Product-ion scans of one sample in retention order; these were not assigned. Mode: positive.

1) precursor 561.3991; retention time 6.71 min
m/z (Th)	RelativeIntensity
561.4035	100
140.1070	10
353.7430	9
265.2812	9
194.0777	8
308.7931	8
299.0183	7
257.0362	7
111.9865	6
559.3099	6
123.1162	6
167.0307	6
90.9751	6
250.1483	6
284.8170	6
518.1663	6
87.0407	5
474.1823	5
199.0359	5
509.2452	5
184.8900	5
289.9236	5
148.9784	5
252.1065	5
307.1179	5
478.2051	5
132.0990	5
209.0281	5

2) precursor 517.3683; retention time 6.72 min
m/z (Th)	RelativeIntensity
517.3683	100
184.0751	16
515.2852	8
184.8908	7
281.0262	6
128.9529	5
179.1038	5
133.9731	5
83.0587	5
151.0339	5
213.0527	4
328.1637	4
350.1235	4
515.4185	4
250.1089	4
435.2491	4
80.9484	4
101.0246	4
298.9961	4
237.9412	4
311.2217	4
486.2099	4
147.0020	3
475.1083	3
225.0370	3
271.1711	3
478.2741	3
123.1156	3

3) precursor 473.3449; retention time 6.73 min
m/z (Th)	RelativeIntensity
473.3438	100
213.0535	12
471.3256	12
425.2988	10
186.0233	9
289.0766	9
319.1382	9
123.1150	9
320.2015	8
124.9361	8
297.9112	8
209.1683	8
195.0689	8
344.1354	8
184.0739	7
415.3073	7
417.2815	7
471.3849	7
284.8114	7
425.3380	6
162.9017	6
248.9533	6
287.8833	6
315.1613	6
379.7579	6
280.2393	6
215.0553	6
399.7998	6

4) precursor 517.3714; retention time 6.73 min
m/z (Th)	RelativeIntensity
517.3680	100
104.1084	16
184.8904	14
459.3191	12
191.0076	10
207.1006	10
208.1409	10
515.4086	10
239.2395	9
192.0366	9
457.2912	9
80.9475	8
213.0659	8
419.1755	8
351.1976	8
284.0792	8
459.2505	8
236.9899	7
353.2141	7
133.9731	7
170.9108	7
284.2670	7
477.3328	7
346.8768	7
145.0491	7
248.0231	7
299.0594	7
391.2908	7

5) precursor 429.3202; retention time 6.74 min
m/z (Th)	RelativeIntensity
429.3204	100
184.8898	12
126.9557	9
251.0581	9
283.1395	9
383.2333	9
325.3383	8
85.0499	8
426.3718	8
142.9462	8
158.9631	8
184.9777	7
387.2904	7
409.1330	7
266.0065	6
280.2720	6
177.0837	6
185.9080	6
182.8961	5
270.0089	5
369.1906	5
226.9508	4
325.2679	4
324.3283	4
426.4080	4

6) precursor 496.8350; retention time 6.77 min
m/z (Th)	RelativeIntensity
184.0742	100
496.8372	66
90.9761	30
226.9530	24
259.1104	24
213.2459	22
219.1082	21
494.9399	21
129.9915	21
176.0224	21
185.0802	19
184.8915	19
333.9799	19
284.8238	17
369.1935	17
193.1248	17
217.0864	16
291.2996	16
386.1140	16
179.0276	16
163.1123	15
283.2682	15
311.3015	14
158.9632	14
81.0685	13
284.2693	13
429.2986	13
338.3499	12

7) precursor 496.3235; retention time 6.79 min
m/z (Th)	RelativeIntensity
184.0736	100
158.9655	80
377.2692	65
104.1081	47
455.2277	43
494.2660	42
387.2605	36
235.1296	36
396.9199	35
189.0123	34
244.8448	34
237.0520	33
109.0999	32
139.1410	32
413.3230	32
465.3567	32
185.0756	31
488.7877	31
271.1764	30
335.0614	29
291.1618	28
309.1373	28
287.0547	28
444.0717	28
184.8879	27
264.0654	27
349.2181	26
442.2385	26

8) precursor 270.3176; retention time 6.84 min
m/z (Th)	RelativeIntensity
270.3158	100
186.2224	24
222.1394	3
229.1049	3
85.1034	3
190.9869	3
82.0714	3
137.9453	3
158.2025	3
142.0318	3
187.2199	3
102.1288	2
255.2498	2

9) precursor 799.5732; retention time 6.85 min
m/z (Th)	RelativeIntensity
184.0732	100
355.2658	65
727.5274	15
185.0780	13
373.2706	12
356.2641	12
86.0944	12
728.5526	10
353.2480	10
245.1527	10
337.2436	9
184.8909	7
682.0151	6
167.9956	6
797.0049	5
277.2050	5
721.5677	5
223.1504	5
241.1991	5
721.0667	5
357.2719	5
340.1345	4
374.2765	4
355.1886	4
124.9976	4
729.5287	4
505.1044	4
768.4263	4

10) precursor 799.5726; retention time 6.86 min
m/z (Th)	RelativeIntensity
355.2637	100
184.0732	73
356.2718	15
373.2746	14
337.2582	10
247.1778	8
727.5364	8
245.1523	7
353.2496	6
709.5165	5
746.5335	5
109.0999	5
728.5292	4
565.4963	4
213.1676	4
389.2184	4
710.5286	3
295.2945	3
357.2695	3
745.5424	3
437.1836	3
536.2224	3
185.0740	3
337.0707	3
355.1463	3
281.2223	3
362.8737	3
209.0751	3

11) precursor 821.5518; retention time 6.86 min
m/z (Th)	RelativeIntensity
821.5581	100
184.0738	94
185.0736	9
431.2734	6
86.0956	5
496.0793	4
454.0376	4
411.1291	4
767.5582	4
413.2653	3
83.0601	3
622.8918	3
170.9676	3
237.8785	3
416.9951	3
533.2241	3
766.5904	3
542.3658	3
226.0707	3
523.0145	3
729.5873	3
182.1272	3
358.2868	3
80.9448	3
97.1003	3
738.5386	3
763.5806	3
296.9345	3

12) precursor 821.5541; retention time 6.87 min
m/z (Th)	RelativeIntensity
184.0743	100
821.5489	68
185.0772	10
186.0776	8
184.8918	6
104.1065	6
353.1365	4
449.9309	4
817.6950	4
450.7870	4
338.1833	4
296.2326	3
569.3607	3
515.2939	3
667.0155	3
83.0110	3
284.2805	3
316.8439	3
482.3090	3
80.9456	3
441.8734	3
420.8779	3
223.0964	3
513.3171	3
677.6345	3
469.0001	2
671.6349	2
391.0495	2

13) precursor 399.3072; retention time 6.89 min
m/z (Th)	RelativeIntensity
399.3055	100
298.2767	61
252.2614	13
299.2783	13
264.2677	11
128.9570	11
133.9721	10
253.2701	10
117.9614	10
135.1197	9
148.9684	9
210.0816	9
138.9853	8
289.0897	8
357.2889	8
115.0559	8
365.8690	8
299.2018	8
357.2267	7
191.0427	7
83.0574	7
215.0491	7
222.9978	7
317.1347	7
216.1048	7
311.3036	7
80.0478	7
382.2309	7

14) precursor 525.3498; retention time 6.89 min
m/z (Th)	RelativeIntensity
525.3505	100
283.2595	25
522.6036	18
184.0704	15
90.9780	14
320.8647	14
522.5185	13
523.2733	13
389.2646	9
238.1234	9
405.3308	9
81.0661	8
426.3277	8
203.8995	8
209.0814	8
252.9688	8
297.2621	8
285.2707	7
323.1795	7
289.0548	7
242.8423	6
170.1246	6
387.2910	6
192.9522	6
387.7679	6
405.2136	6
307.1525	6
254.9574	6

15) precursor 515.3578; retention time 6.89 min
m/z (Th)	RelativeIntensity
515.3580	100
256.2621	12
359.2182	11
283.2639	10
319.1278	10
459.2608	9
90.9728	9
185.8881	8
223.1002	8
104.1072	8
244.8429	8
184.0728	8
413.3336	8
104.9907	7
424.2681	7
198.9866	7
240.2706	7
284.2642	7
327.2302	7
400.2833	6
118.9712	6
284.2932	6
295.1610	6
455.2686	6
450.2749	6
499.1816	6
150.0990	6
347.7803	6

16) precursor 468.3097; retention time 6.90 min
m/z (Th)	RelativeIntensity
362.2707	100
404.3084	100
240.2323	78
468.3144	63
426.2061	52
208.0733	50
209.0779	49
102.9833	48
166.1570	46
324.8540	41
293.1851	40
311.2789	40
427.2587	39
148.0716	38
152.0930	37
393.2817	37
296.9523	36
333.2206	36
123.0365	35
151.0915	35
224.1574	35
343.1714	33
377.2768	33
80.9473	32
250.1349	32
432.8188	32
200.9518	31
235.1687	31

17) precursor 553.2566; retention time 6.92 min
m/z (Th)	RelativeIntensity
553.2532	100
550.6255	10
184.8894	6
419.1912	4
433.3299	4
355.0660	3
295.1554	3
541.8250	3
161.0120	3
246.9572	3
353.2608	3
139.0398	3
143.0491	3
265.1320	3
182.9811	3
379.1833	3
458.1693	3
253.1986	2
139.9421	2
163.1567	2
431.2113	2
336.0455	2
487.9973	2
226.0733	2
420.1922	2
120.9884	2
162.9997	2
249.1846	2

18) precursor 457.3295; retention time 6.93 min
m/z (Th)	RelativeIntensity
457.3300	100
209.0803	13
171.0766	11
391.2287	10
189.1628	10
206.0503	10
166.0754	9
184.0701	8
354.9474	8
455.2042	8
137.0592	7
321.2188	7
115.9659	7
413.2871	7
436.2263	7
123.0820	7
315.1187	7
317.1389	7
175.1452	7
455.3079	7
222.0603	6
371.2426	6
80.9423	6
248.1666	6
397.2993	6
129.0689	6
287.0457	5
123.0400	5

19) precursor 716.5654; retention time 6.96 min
m/z (Th)	RelativeIntensity
264.2702	100
184.0731	31
265.2704	28
518.4919	23
252.2682	21
282.2740	15
536.5117	12
519.4963	12
537.5050	11
506.4939	10
698.5522	10
266.2760	8
200.9528	7
272.2585	5
507.4931	5
283.2870	5
133.0306	5
158.9685	5
581.4346	5
91.0569	4
547.2306	4
185.0823	4
345.1966	4
253.2667	4
85.0286	4
636.0773	4
141.1308	4
686.9411	4

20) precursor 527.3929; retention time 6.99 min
m/z (Th)	RelativeIntensity
527.3936	100
283.2654	11
226.9550	5
238.1799	4
158.9673	4
184.8871	4
253.8703	4
240.8998	4
164.0926	3
525.2382	3
263.9344	3
271.1163	3
141.0566	3
293.7104	3
161.1393	3
240.2730	3
251.1297	3
427.2385	3
191.1521	3
524.6136	3
272.1707	3
157.0312	2
182.0221	2
306.1712	2
327.3136	2
361.0426	2
270.9614	2
466.2912	2

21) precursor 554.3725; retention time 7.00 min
m/z (Th)	RelativeIntensity
554.3723	100
311.2952	44
283.2668	20
551.6268	15
216.9244	14
80.9473	9
226.9537	9
219.1456	8
284.2730	8
90.9764	7
158.9628	6
552.6408	6
285.0112	6
433.7028	5
129.0892	5
167.0299	5
278.1922	5
437.2651	5
379.3269	4
107.9656	4
345.1309	4
197.0595	4
269.2266	4
435.3606	4
550.7327	4
359.1180	4
131.0801	4
421.0669	4

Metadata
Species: Bifidobacterium longum
Instrument: maXis
Preparation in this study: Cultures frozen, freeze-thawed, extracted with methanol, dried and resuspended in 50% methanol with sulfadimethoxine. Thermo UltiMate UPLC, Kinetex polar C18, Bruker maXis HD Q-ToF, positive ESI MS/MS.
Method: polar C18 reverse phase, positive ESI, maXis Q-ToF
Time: 72 h anaerobic incubation
Medium: fecal culture medium with bile salts
Strain: Bifidobacterium longum subsp. longum 35B
Extract: methanol
Material: bacterial culture
Title: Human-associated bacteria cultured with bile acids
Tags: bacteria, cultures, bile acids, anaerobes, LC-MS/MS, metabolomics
